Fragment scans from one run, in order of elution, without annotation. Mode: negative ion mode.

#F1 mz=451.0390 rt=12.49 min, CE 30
m/z = 62.916 rel_int = 10
m/z = 210.805 rel_int = 13
m/z = 240.988 rel_int = 21
m/z = 246.999 rel_int = 23
m/z = 260.996 rel_int = 21
m/z = 267.005 rel_int = 95
m/z = 278.984 rel_int = 27
m/z = 287.012 rel_int = 100
m/z = 306.980 rel_int = 86
m/z = 326.987 rel_int = 54
m/z = 346.990 rel_int = 20

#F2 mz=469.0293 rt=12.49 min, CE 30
m/z = 112.984 rel_int = 7
m/z = 220.865 rel_int = 7
m/z = 235.952 rel_int = 7
m/z = 264.988 rel_int = 15
m/z = 278.984 rel_int = 28
m/z = 284.998 rel_int = 71
m/z = 305.005 rel_int = 100
m/z = 316.982 rel_int = 13
m/z = 325.013 rel_int = 39
m/z = 344.982 rel_int = 22
m/z = 389.001 rel_int = 8

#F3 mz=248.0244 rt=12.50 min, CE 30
m/z = 103.000 rel_int = 7
m/z = 130.015 rel_int = 12
m/z = 131.012 rel_int = 17
m/z = 149.008 rel_int = 16
m/z = 155.014 rel_int = 7
m/z = 173.027 rel_int = 14
m/z = 174.024 rel_int = 66
m/z = 175.019 rel_int = 39
m/z = 176.997 rel_int = 6
m/z = 178.991 rel_int = 8
m/z = 198.998 rel_int = 8
m/z = 201.022 rel_int = 21
m/z = 202.017 rel_int = 100
m/z = 203.015 rel_int = 62
m/z = 206.988 rel_int = 9
m/z = 209.002 rel_int = 8
m/z = 217.036 rel_int = 22
m/z = 218.031 rel_int = 83
m/z = 219.027 rel_int = 48
m/z = 220.030 rel_int = 12
m/z = 226.993 rel_int = 17
m/z = 228.990 rel_int = 39

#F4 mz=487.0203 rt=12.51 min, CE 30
m/z = 156.162 rel_int = 10
m/z = 214.050 rel_int = 8
m/z = 244.297 rel_int = 9
m/z = 279.029 rel_int = 9
m/z = 302.984 rel_int = 68
m/z = 322.992 rel_int = 100
m/z = 342.997 rel_int = 58
m/z = 363.004 rel_int = 21
m/z = 386.986 rel_int = 10

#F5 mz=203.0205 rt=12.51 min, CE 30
m/z = 129.020 rel_int = 8
m/z = 130.015 rel_int = 18
m/z = 131.012 rel_int = 1
m/z = 148.028 rel_int = 1
m/z = 156.018 rel_int = 1
m/z = 157.015 rel_int = 32
m/z = 158.011 rel_int = 100
m/z = 160.027 rel_int = 1
m/z = 174.022 rel_int = 3
m/z = 182.988 rel_int = 2

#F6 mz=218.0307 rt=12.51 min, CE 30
m/z = 86.008 rel_int = 2
m/z = 87.005 rel_int = 6
m/z = 131.012 rel_int = 1
m/z = 144.031 rel_int = 1
m/z = 145.029 rel_int = 1
m/z = 172.027 rel_int = 4
m/z = 173.025 rel_int = 5
m/z = 178.993 rel_int = 1
m/z = 198.998 rel_int = 1
m/z = 200.019 rel_int = 2
m/z = 201.016 rel_int = 1
m/z = 218.031 rel_int = 100

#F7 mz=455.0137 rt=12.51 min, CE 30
m/z = 99.985 rel_int = 6
m/z = 147.967 rel_int = 31
m/z = 148.917 rel_int = 5
m/z = 149.963 rel_int = 14
m/z = 171.968 rel_int = 6
m/z = 201.178 rel_int = 5
m/z = 281.002 rel_int = 7
m/z = 290.987 rel_int = 100
m/z = 294.076 rel_int = 5
m/z = 310.992 rel_int = 82
m/z = 314.889 rel_int = 5
m/z = 331.000 rel_int = 40
m/z = 351.004 rel_int = 11
m/z = 354.986 rel_int = 6
m/z = 374.989 rel_int = 6
m/z = 421.975 rel_int = 6
m/z = 455.014 rel_int = 6

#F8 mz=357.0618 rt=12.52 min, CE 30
m/z = 121.028 rel_int = 100
m/z = 122.032 rel_int = 4
m/z = 181.064 rel_int = 7
m/z = 198.982 rel_int = 2
m/z = 210.999 rel_int = 1
m/z = 218.987 rel_int = 1
m/z = 225.055 rel_int = 11
m/z = 232.982 rel_int = 2
m/z = 248.996 rel_int = 1
m/z = 252.990 rel_int = 1
m/z = 256.983 rel_int = 3
m/z = 266.988 rel_int = 2
m/z = 268.981 rel_int = 1
m/z = 276.988 rel_int = 3
m/z = 288.992 rel_int = 2
m/z = 292.984 rel_int = 1
m/z = 296.996 rel_int = 3
m/z = 313.074 rel_int = 5
m/z = 314.032 rel_int = 1
m/z = 316.978 rel_int = 10
m/z = 336.986 rel_int = 4
m/z = 357.063 rel_int = 8

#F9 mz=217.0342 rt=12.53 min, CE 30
m/z = 72.071 rel_int = 1
m/z = 86.008 rel_int = 7
m/z = 87.005 rel_int = 7
m/z = 112.985 rel_int = 1
m/z = 122.036 rel_int = 1
m/z = 130.017 rel_int = 1
m/z = 131.012 rel_int = 1
m/z = 143.035 rel_int = 1
m/z = 144.031 rel_int = 2
m/z = 171.030 rel_int = 2
m/z = 172.027 rel_int = 6
m/z = 176.995 rel_int = 1
m/z = 197.003 rel_int = 2
m/z = 199.022 rel_int = 2
m/z = 199.134 rel_int = 1
m/z = 200.019 rel_int = 3
m/z = 217.033 rel_int = 100

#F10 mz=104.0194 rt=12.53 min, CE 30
m/z = 70.945 rel_int = 100
m/z = 89.115 rel_int = 48
m/z = 93.042 rel_int = 47

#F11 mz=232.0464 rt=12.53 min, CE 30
m/z = 86.009 rel_int = 3
m/z = 87.005 rel_int = 6
m/z = 99.924 rel_int = 5
m/z = 101.004 rel_int = 4
m/z = 102.004 rel_int = 3
m/z = 103.000 rel_int = 1
m/z = 115.919 rel_int = 5
m/z = 116.927 rel_int = 2
m/z = 144.923 rel_int = 3
m/z = 166.992 rel_int = 2
m/z = 172.984 rel_int = 1
m/z = 186.934 rel_int = 1
m/z = 187.871 rel_int = 2
m/z = 190.992 rel_int = 3
m/z = 192.990 rel_int = 2
m/z = 199.134 rel_int = 3
m/z = 200.138 rel_int = 2
m/z = 204.988 rel_int = 3
m/z = 210.999 rel_int = 4
m/z = 212.996 rel_int = 2
m/z = 214.035 rel_int = 1
m/z = 232.048 rel_int = 100

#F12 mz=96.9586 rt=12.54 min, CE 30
m/z = 65.933 rel_int = 1
m/z = 78.957 rel_int = 75
m/z = 79.956 rel_int = 4
m/z = 89.080 rel_int = 1
m/z = 96.958 rel_int = 100

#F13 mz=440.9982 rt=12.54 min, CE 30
m/z = 183.183 rel_int = 4
m/z = 197.771 rel_int = 4
m/z = 224.802 rel_int = 4
m/z = 232.982 rel_int = 5
m/z = 252.990 rel_int = 7
m/z = 257.003 rel_int = 5
m/z = 266.989 rel_int = 19
m/z = 277.010 rel_int = 5
m/z = 316.982 rel_int = 100
m/z = 336.991 rel_int = 22
m/z = 340.988 rel_int = 6
m/z = 360.986 rel_int = 5
m/z = 380.984 rel_int = 4

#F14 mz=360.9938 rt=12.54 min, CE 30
m/z = 68.994 rel_int = 51
m/z = 94.994 rel_int = 12
m/z = 112.984 rel_int = 100
m/z = 145.007 rel_int = 12
m/z = 154.992 rel_int = 13
m/z = 158.988 rel_int = 11
m/z = 192.990 rel_int = 10
m/z = 204.203 rel_int = 10
m/z = 237.014 rel_int = 11
m/z = 254.987 rel_int = 27
m/z = 255.990 rel_int = 14
m/z = 256.983 rel_int = 22
m/z = 261.000 rel_int = 15
m/z = 272.996 rel_int = 17
m/z = 274.975 rel_int = 34
m/z = 280.984 rel_int = 45
m/z = 300.992 rel_int = 59
m/z = 320.997 rel_int = 43
m/z = 341.005 rel_int = 23

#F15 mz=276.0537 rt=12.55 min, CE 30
m/z = 69.982 rel_int = 6
m/z = 92.994 rel_int = 4
m/z = 129.019 rel_int = 7
m/z = 130.015 rel_int = 71
m/z = 131.012 rel_int = 100
m/z = 143.035 rel_int = 3
m/z = 144.031 rel_int = 31
m/z = 145.028 rel_int = 42
m/z = 158.986 rel_int = 9
m/z = 192.987 rel_int = 12
m/z = 212.993 rel_int = 2
m/z = 216.991 rel_int = 2
m/z = 231.052 rel_int = 5
m/z = 232.047 rel_int = 28
m/z = 233.043 rel_int = 13
m/z = 236.997 rel_int = 4
m/z = 244.026 rel_int = 6
m/z = 254.986 rel_int = 8
m/z = 256.983 rel_int = 3
m/z = 258.042 rel_int = 8
m/z = 259.039 rel_int = 2
m/z = 276.054 rel_int = 8

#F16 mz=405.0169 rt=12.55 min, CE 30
m/z = 112.985 rel_int = 7
m/z = 192.990 rel_int = 5
m/z = 231.005 rel_int = 6
m/z = 240.988 rel_int = 25
m/z = 254.986 rel_int = 24
m/z = 259.000 rel_int = 5
m/z = 260.995 rel_int = 78
m/z = 279.990 rel_int = 5
m/z = 281.002 rel_int = 100
m/z = 284.975 rel_int = 5
m/z = 296.996 rel_int = 9
m/z = 301.008 rel_int = 17
m/z = 304.985 rel_int = 7
m/z = 317.009 rel_int = 5
m/z = 321.013 rel_int = 6
m/z = 324.989 rel_int = 13
m/z = 344.976 rel_int = 9

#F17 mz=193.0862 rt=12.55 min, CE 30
m/z = 90.932 rel_int = 2
m/z = 128.995 rel_int = 1
m/z = 130.016 rel_int = 2
m/z = 131.012 rel_int = 5
m/z = 152.996 rel_int = 1
m/z = 176.019 rel_int = 1
m/z = 193.087 rel_int = 100

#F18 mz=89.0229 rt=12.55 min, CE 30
m/z = 60.992 rel_int = 6
m/z = 71.950 rel_int = 13
m/z = 73.102 rel_int = 6
m/z = 89.023 rel_int = 100

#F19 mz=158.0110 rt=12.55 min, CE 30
m/z = 66.956 rel_int = 3
m/z = 86.992 rel_int = 4
m/z = 92.995 rel_int = 3
m/z = 97.064 rel_int = 3
m/z = 102.988 rel_int = 9
m/z = 113.059 rel_int = 6
m/z = 114.987 rel_int = 12
m/z = 129.020 rel_int = 7
m/z = 130.015 rel_int = 100
m/z = 131.012 rel_int = 99
m/z = 148.026 rel_int = 3
m/z = 158.011 rel_int = 26

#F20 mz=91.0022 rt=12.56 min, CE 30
m/z = 56.916 rel_int = 49
m/z = 63.747 rel_int = 45
m/z = 69.537 rel_int = 39
m/z = 71.932 rel_int = 100

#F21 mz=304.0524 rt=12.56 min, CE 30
m/z = 130.015 rel_int = 16
m/z = 131.012 rel_int = 9
m/z = 154.992 rel_int = 9
m/z = 172.030 rel_int = 12
m/z = 173.027 rel_int = 83
m/z = 174.022 rel_int = 100
m/z = 175.019 rel_int = 17
m/z = 178.993 rel_int = 9
m/z = 198.998 rel_int = 16
m/z = 216.990 rel_int = 22
m/z = 242.035 rel_int = 9
m/z = 243.031 rel_int = 12
m/z = 244.982 rel_int = 52
m/z = 254.987 rel_int = 8
m/z = 260.043 rel_int = 7
m/z = 261.040 rel_int = 19
m/z = 262.143 rel_int = 24
m/z = 264.987 rel_int = 37
m/z = 282.980 rel_int = 20
m/z = 284.998 rel_int = 14
m/z = 286.041 rel_int = 38
m/z = 287.039 rel_int = 67

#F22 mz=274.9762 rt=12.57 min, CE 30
m/z = 92.994 rel_int = 13
m/z = 129.019 rel_int = 30
m/z = 130.016 rel_int = 100
m/z = 131.013 rel_int = 64
m/z = 143.035 rel_int = 12
m/z = 144.032 rel_int = 50
m/z = 145.027 rel_int = 27
m/z = 158.986 rel_int = 78
m/z = 174.980 rel_int = 7
m/z = 206.985 rel_int = 3
m/z = 208.983 rel_int = 14
m/z = 214.991 rel_int = 5
m/z = 226.992 rel_int = 3
m/z = 231.049 rel_int = 20
m/z = 232.044 rel_int = 23
m/z = 233.043 rel_int = 4
m/z = 234.999 rel_int = 6
m/z = 244.026 rel_int = 3
m/z = 254.986 rel_int = 27
m/z = 257.046 rel_int = 11
m/z = 258.042 rel_int = 8
m/z = 274.975 rel_int = 88

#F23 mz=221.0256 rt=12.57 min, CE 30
m/z = 70.098 rel_int = 13
m/z = 70.992 rel_int = 3
m/z = 89.004 rel_int = 4
m/z = 92.995 rel_int = 4
m/z = 94.923 rel_int = 3
m/z = 103.919 rel_int = 10
m/z = 113.001 rel_int = 6
m/z = 131.012 rel_int = 5
m/z = 132.958 rel_int = 4
m/z = 145.029 rel_int = 7
m/z = 154.991 rel_int = 21
m/z = 173.025 rel_int = 3
m/z = 174.024 rel_int = 31
m/z = 175.019 rel_int = 100
m/z = 176.019 rel_int = 8
m/z = 176.946 rel_int = 3
m/z = 180.990 rel_int = 5
m/z = 185.874 rel_int = 11
m/z = 192.990 rel_int = 5
m/z = 200.997 rel_int = 3
m/z = 203.015 rel_int = 4
m/z = 221.027 rel_int = 25

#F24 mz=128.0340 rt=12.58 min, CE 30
m/z = 52.660 rel_int = 31
m/z = 57.081 rel_int = 32
m/z = 62.213 rel_int = 29
m/z = 70.715 rel_int = 86
m/z = 74.427 rel_int = 31
m/z = 76.214 rel_int = 31
m/z = 76.739 rel_int = 33
m/z = 128.034 rel_int = 100

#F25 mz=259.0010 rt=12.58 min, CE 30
m/z = 59.012 rel_int = 5
m/z = 62.987 rel_int = 4
m/z = 102.947 rel_int = 4
m/z = 128.023 rel_int = 18
m/z = 129.020 rel_int = 100
m/z = 130.015 rel_int = 74
m/z = 131.012 rel_int = 9
m/z = 146.937 rel_int = 13
m/z = 154.992 rel_int = 17
m/z = 174.997 rel_int = 28
m/z = 192.987 rel_int = 9
m/z = 195.004 rel_int = 6
m/z = 198.998 rel_int = 6
m/z = 215.042 rel_int = 5
m/z = 216.039 rel_int = 27
m/z = 217.033 rel_int = 22
m/z = 219.005 rel_int = 7
m/z = 230.985 rel_int = 10
m/z = 238.992 rel_int = 12
m/z = 241.038 rel_int = 8
m/z = 242.035 rel_int = 16
m/z = 259.001 rel_int = 11

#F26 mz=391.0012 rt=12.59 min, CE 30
m/z = 102.002 rel_int = 3
m/z = 112.985 rel_int = 3
m/z = 216.987 rel_int = 8
m/z = 218.266 rel_int = 3
m/z = 227.015 rel_int = 4
m/z = 244.983 rel_int = 3
m/z = 264.988 rel_int = 6
m/z = 266.988 rel_int = 100
m/z = 267.988 rel_int = 5
m/z = 282.983 rel_int = 5
m/z = 286.993 rel_int = 56
m/z = 290.987 rel_int = 4
m/z = 302.984 rel_int = 5
m/z = 307.000 rel_int = 5
m/z = 330.977 rel_int = 6
m/z = 350.991 rel_int = 5
m/z = 370.986 rel_int = 4
m/z = 380.195 rel_int = 3

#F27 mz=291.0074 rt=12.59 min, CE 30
m/z = 71.105 rel_int = 16
m/z = 129.020 rel_int = 11
m/z = 130.016 rel_int = 39
m/z = 131.012 rel_int = 50
m/z = 144.031 rel_int = 14
m/z = 145.028 rel_int = 53
m/z = 154.992 rel_int = 13
m/z = 166.992 rel_int = 10
m/z = 186.997 rel_int = 100
m/z = 202.993 rel_int = 7
m/z = 204.988 rel_int = 32
m/z = 207.005 rel_int = 37
m/z = 210.982 rel_int = 10
m/z = 218.031 rel_int = 13
m/z = 227.011 rel_int = 10
m/z = 230.988 rel_int = 28
m/z = 242.984 rel_int = 12
m/z = 245.027 rel_int = 11
m/z = 247.058 rel_int = 9
m/z = 249.998 rel_int = 7
m/z = 250.994 rel_int = 20
m/z = 270.976 rel_int = 30

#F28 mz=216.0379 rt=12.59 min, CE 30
m/z = 85.012 rel_int = 2
m/z = 86.009 rel_int = 11
m/z = 87.005 rel_int = 4
m/z = 153.016 rel_int = 2
m/z = 153.127 rel_int = 2
m/z = 171.030 rel_int = 6
m/z = 176.995 rel_int = 3
m/z = 197.003 rel_int = 4
m/z = 197.119 rel_int = 2
m/z = 198.027 rel_int = 2
m/z = 199.022 rel_int = 6
m/z = 216.039 rel_int = 100

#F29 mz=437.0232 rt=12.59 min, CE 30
m/z = 54.955 rel_int = 6
m/z = 65.007 rel_int = 6
m/z = 72.968 rel_int = 6
m/z = 252.990 rel_int = 16
m/z = 266.988 rel_int = 29
m/z = 272.996 rel_int = 100
m/z = 286.994 rel_int = 7
m/z = 290.982 rel_int = 10
m/z = 293.003 rel_int = 80
m/z = 304.985 rel_int = 9
m/z = 313.013 rel_int = 38
m/z = 316.987 rel_int = 12
m/z = 332.979 rel_int = 14
m/z = 336.986 rel_int = 8
m/z = 348.991 rel_int = 8
m/z = 356.986 rel_int = 7
m/z = 375.244 rel_int = 8
m/z = 396.981 rel_int = 8

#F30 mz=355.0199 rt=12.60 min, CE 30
m/z = 68.995 rel_int = 10
m/z = 154.992 rel_int = 10
m/z = 186.997 rel_int = 7
m/z = 204.988 rel_int = 37
m/z = 210.999 rel_int = 46
m/z = 220.983 rel_int = 10
m/z = 226.992 rel_int = 8
m/z = 228.990 rel_int = 12
m/z = 231.005 rel_int = 100
m/z = 234.982 rel_int = 22
m/z = 242.984 rel_int = 8
m/z = 246.999 rel_int = 11
m/z = 248.996 rel_int = 13
m/z = 251.013 rel_int = 25
m/z = 254.990 rel_int = 23
m/z = 266.988 rel_int = 26
m/z = 270.980 rel_int = 18
m/z = 274.997 rel_int = 24
m/z = 294.977 rel_int = 48
m/z = 314.984 rel_int = 40
m/z = 334.994 rel_int = 23
m/z = 343.076 rel_int = 7

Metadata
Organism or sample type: Homo sapiens
MS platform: Agilent 6545 QTOF
Sample: genotype: KDM2B knockdown (shKDM2B); strain: MDA-MB-231; extract: 80% methanol; material: breast cancer cells; chromatography: Reversed phase; Agilent InfityLab Poroshell 120 SB-C18 (100 x 2.1mm, 2.7um)
Project: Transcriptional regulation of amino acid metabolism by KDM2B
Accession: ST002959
